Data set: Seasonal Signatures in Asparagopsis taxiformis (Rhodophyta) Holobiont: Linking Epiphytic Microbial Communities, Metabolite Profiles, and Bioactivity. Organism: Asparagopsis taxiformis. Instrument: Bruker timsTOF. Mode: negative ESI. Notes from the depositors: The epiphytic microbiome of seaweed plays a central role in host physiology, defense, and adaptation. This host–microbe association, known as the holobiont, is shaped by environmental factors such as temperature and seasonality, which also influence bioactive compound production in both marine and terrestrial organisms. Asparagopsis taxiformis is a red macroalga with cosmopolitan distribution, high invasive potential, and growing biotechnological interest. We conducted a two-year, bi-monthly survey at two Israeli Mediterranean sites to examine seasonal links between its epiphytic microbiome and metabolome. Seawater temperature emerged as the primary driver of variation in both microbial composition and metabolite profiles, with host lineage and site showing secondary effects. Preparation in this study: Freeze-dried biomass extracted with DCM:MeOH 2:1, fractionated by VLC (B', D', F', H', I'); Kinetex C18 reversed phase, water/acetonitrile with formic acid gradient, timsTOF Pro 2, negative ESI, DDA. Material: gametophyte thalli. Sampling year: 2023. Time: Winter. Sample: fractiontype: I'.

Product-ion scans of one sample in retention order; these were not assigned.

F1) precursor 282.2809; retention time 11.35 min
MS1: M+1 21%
281.251 100

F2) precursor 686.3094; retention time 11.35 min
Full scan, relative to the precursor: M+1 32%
312.290 38
354.341 44
641.574 100
642.573 23

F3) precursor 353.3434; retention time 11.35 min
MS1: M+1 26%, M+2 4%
220.089 3
353.343 100

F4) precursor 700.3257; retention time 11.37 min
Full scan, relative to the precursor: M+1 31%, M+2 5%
264.990 18
305.001 13
312.293 100
313.294 18
456.270 23
476.268 11
496.279 23
516.296 22
536.359 13
641.573 85
642.571 43
654.608 18
655.604 21

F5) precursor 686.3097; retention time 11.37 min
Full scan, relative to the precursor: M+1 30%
312.292 39
353.340 28
641.573 100
642.565 22

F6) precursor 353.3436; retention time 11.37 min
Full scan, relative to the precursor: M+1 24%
353.342 100

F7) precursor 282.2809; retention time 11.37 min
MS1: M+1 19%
101.060 86
282.277 100

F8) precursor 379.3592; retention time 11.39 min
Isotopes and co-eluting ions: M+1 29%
379.358 100

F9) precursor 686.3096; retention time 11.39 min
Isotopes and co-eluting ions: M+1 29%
264.994 28
312.250 25
312.289 46
353.343 32
476.264 27
641.579 100

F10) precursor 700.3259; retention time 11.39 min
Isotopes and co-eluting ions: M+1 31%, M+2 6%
312.293 95
313.296 26
476.275 27
516.296 15
596.947 12
641.574 100
642.574 24
654.605 16
655.609 18

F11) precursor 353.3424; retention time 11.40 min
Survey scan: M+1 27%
353.344 100

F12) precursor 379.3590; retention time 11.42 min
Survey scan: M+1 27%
379.360 100

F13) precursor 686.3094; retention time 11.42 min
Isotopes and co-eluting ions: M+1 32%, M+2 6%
312.291 29
354.340 18
641.576 100

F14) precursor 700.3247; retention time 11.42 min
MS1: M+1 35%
216.988 32
264.992 17
305.002 17
312.293 95
313.295 32
476.278 59
496.259 18
496.284 34
516.291 20
540.276 26
560.280 18
641.568 100
642.570 19
654.606 52

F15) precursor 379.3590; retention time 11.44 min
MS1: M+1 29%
128.718 15
379.356 100

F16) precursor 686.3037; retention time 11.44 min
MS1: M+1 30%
312.291 37
641.575 100

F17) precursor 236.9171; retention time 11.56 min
216.908 100

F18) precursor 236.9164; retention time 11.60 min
216.913 100

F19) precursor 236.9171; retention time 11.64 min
216.906 100

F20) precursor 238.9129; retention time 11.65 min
203.047 21
221.068 100

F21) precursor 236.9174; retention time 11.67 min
216.910 100
221.066 45

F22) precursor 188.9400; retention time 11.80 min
126.906 100

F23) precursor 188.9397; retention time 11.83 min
126.905 100

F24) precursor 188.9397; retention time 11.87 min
126.906 100
188.940 19

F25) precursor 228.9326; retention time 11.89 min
122.967 41
188.940 100
206.946 21

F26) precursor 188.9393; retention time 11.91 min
126.905 100

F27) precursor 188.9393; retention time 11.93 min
126.905 100
188.936 12

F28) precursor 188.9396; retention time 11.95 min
126.905 100

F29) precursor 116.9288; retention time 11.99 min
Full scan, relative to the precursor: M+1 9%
116.928 100

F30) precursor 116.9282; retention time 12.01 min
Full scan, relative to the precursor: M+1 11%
100.926 40
116.928 100

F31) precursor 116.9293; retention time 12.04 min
100.926 90
116.929 100

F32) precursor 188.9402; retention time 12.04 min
126.905 100

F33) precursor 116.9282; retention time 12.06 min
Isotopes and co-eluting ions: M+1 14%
116.929 100

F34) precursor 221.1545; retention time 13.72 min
162.507 100
221.152 87

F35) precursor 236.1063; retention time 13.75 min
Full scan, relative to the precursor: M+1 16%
177.095 53
192.114 100
220.089 53

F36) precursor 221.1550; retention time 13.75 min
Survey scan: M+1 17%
116.951 86
182.924 100
221.158 84

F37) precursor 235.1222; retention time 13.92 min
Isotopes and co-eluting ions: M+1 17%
177.092 95
207.137 36
235.124 100

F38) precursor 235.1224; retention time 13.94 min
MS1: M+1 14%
175.076 65
177.093 100
235.125 58

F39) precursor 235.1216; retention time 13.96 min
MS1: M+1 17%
177.095 83
217.107 100
235.122 72

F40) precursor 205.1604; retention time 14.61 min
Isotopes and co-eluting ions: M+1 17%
205.160 100

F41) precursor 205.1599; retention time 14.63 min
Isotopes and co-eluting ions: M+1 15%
189.129 6
205.160 100

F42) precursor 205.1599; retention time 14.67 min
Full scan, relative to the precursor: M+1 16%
205.161 100

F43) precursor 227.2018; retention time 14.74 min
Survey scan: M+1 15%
188.941 73
227.202 100

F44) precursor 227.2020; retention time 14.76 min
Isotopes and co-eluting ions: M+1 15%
188.940 100
227.204 71

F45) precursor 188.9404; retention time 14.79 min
126.905 100

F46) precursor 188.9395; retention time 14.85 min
126.905 100
188.941 15

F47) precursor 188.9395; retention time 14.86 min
126.905 100
188.940 18

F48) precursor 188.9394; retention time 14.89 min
126.906 100

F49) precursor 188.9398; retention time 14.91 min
126.905 100
188.940 28

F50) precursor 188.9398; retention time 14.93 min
126.905 100
